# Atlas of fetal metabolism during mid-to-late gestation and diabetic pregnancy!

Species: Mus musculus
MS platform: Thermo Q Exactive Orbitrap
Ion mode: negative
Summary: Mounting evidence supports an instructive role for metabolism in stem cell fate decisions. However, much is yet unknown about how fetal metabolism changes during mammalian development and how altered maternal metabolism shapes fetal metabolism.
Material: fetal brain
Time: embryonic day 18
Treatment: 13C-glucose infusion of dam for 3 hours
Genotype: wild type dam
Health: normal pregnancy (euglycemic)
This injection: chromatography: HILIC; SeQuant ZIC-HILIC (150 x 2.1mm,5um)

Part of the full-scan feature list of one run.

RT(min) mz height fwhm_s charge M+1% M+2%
5.98 277.0849 2.9e4 25 - - -
5.98 401.1543 2.5e4 13 - - -
5.98 162.0390 2.4e4 38 - - -
5.98 406.9001 2.4e4 16 - - -
5.98 376.0627 2.2e4 19 - - -
5.98 333.9932 2.1e4 13 - - -
5.98 320.0734 2.0e4 13 - - -
5.98 215.1022 1.9e4 16 - - -
5.98 308.0559 1.7e4 38 - - -
5.98 119.0484 1.7e4 13 - - -
5.98 195.0495 1.5e4 38 - - -
5.98 172.0448 1.4e4 22 - - -
6.04 116.9267 1.6e5 28 - - -
6.04 252.0644 1.6e5 22 1 16 16
6.04 132.0284 1.4e5 25 - - -
6.04 239.0021 1.1e5 22 - - -
6.04 334.9896 9.3e4 19 - - -
6.04 135.0104 9.2e4 19 - - -
6.04 135.0220 8.3e4 22 - - -
6.04 316.9791 8.2e4 19 - - -
6.04 282.0828 7.9e4 22 - - -
6.04 351.0720 7.8e4 19 - - -
6.04 182.9343 5.8e4 25 - - -
6.04 332.1335 4.6e4 19 - - -
6.04 135.0477 4.5e4 31 - - -
6.04 216.0858 3.9e4 25 - - -
6.04 370.0672 3.8e4 19 - - -
6.04 114.0576 3.7e4 28 - - -
6.04 369.0964 3.5e4 16 - - -
6.04 152.5328 3.3e4 31 - - -
6.04 238.0057 2.9e4 16 - - -
6.04 181.0618 2.9e4 19 - - -
6.04 223.0708 2.8e4 19 - - -
6.04 114.0693 2.8e4 13 - - -
6.04 797.2613 2.7e4 13 - - -
6.04 232.0922 2.6e4 25 - - -
6.04 178.0529 2.6e4 22 - - -
6.04 135.0372 2.6e4 19 - - -
6.04 362.0754 2.5e4 13 - - -
6.04 329.1226 2.4e4 72 - - -
6.04 283.0663 2.4e4 16 - - -
6.04 298.0924 2.1e4 13 - - -
6.04 236.0225 2.0e4 16 - - -
6.04 244.1174 1.9e4 35 - - -
6.04 390.9792 1.9e4 44 - - -
6.04 166.0295 1.6e4 63 - - -
6.04 156.1012 1.6e4 110 - - -
6.04 145.1216 1.5e4 125 - - -
6.04 182.9758 1.4e4 91 - - -
6.09 211.0377 1.3e5 25 - - -
6.09 294.0862 1.1e5 19 - - -
6.09 273.0271 8.9e4 22 - - -
6.09 227.1020 7.6e4 91 - - -
6.09 167.0113 6.2e4 19 - - -
6.09 331.0686 5.8e4 22 - - -
6.09 159.0757 4.8e4 22 - - -
6.09 308.9935 4.8e4 22 - - -
6.09 330.0652 4.4e4 22 - - -
6.09 220.0810 3.8e4 41 - - -
6.09 378.1019 3.7e4 25 - - -
6.09 114.0501 3.7e4 28 - - -
6.09 356.1180 3.6e4 25 - - -
6.09 311.1135 2.9e4 13 - - -
6.09 114.0180 2.9e4 72 - - -
6.09 324.0553 2.5e4 22 - - -
6.09 335.0406 2.3e4 41 - - -
6.09 86.0231 2.2e4 126 - - -
6.09 287.0967 1.9e4 16 - - -
6.09 127.0131 1.5e4 82 - - -
6.14 164.0369 2.1e5 19 - - -
6.14 245.1127 9.6e4 28 - - -
6.14 135.0227 9.4e4 31 - - -
6.14 326.0710 9.4e4 31 1 23 -
6.14 134.9861 9.0e4 12 - - -
6.14 141.0651 8.1e4 22 - - -
6.14 522.2423 7.0e4 12 - - -
6.14 544.2249 7.0e4 12 - - -
6.14 182.8960 5.6e4 12 - - -
6.14 339.1903 4.9e4 15 - - -
6.14 356.0637 4.7e4 15 - - -
6.14 552.2562 4.1e4 15 - - -
6.14 193.0338 3.8e4 22 - - -
6.14 114.0215 3.6e4 25 - - -
6.14 179.9998 3.5e4 19 - - -
6.14 190.9468 3.2e4 28 - - -
6.14 193.1062 2.0e4 151 - - -
6.19 309.0447 1.8e5 28 1 16 -
6.19 135.0452 8.7e4 28 - - -
6.19 362.1007 7.1e4 22 - - -
6.19 363.1518 6.4e4 15 - - -
6.19 238.0489 3.7e4 38 - - -
6.19 135.0067 3.6e4 28 - - -
6.19 135.0710 3.0e4 22 - - -
6.19 287.0340 2.1e4 16 - - -
6.19 160.0597 1.7e4 22 - - -
6.24 133.0125 2.1e5 28 - - -
6.24 103.0019 1.3e5 28 - - -
6.24 365.1182 1.0e5 16 - - -
6.24 355.0500 7.0e4 25 - - -
6.24 325.0394 3.8e4 34 - - -
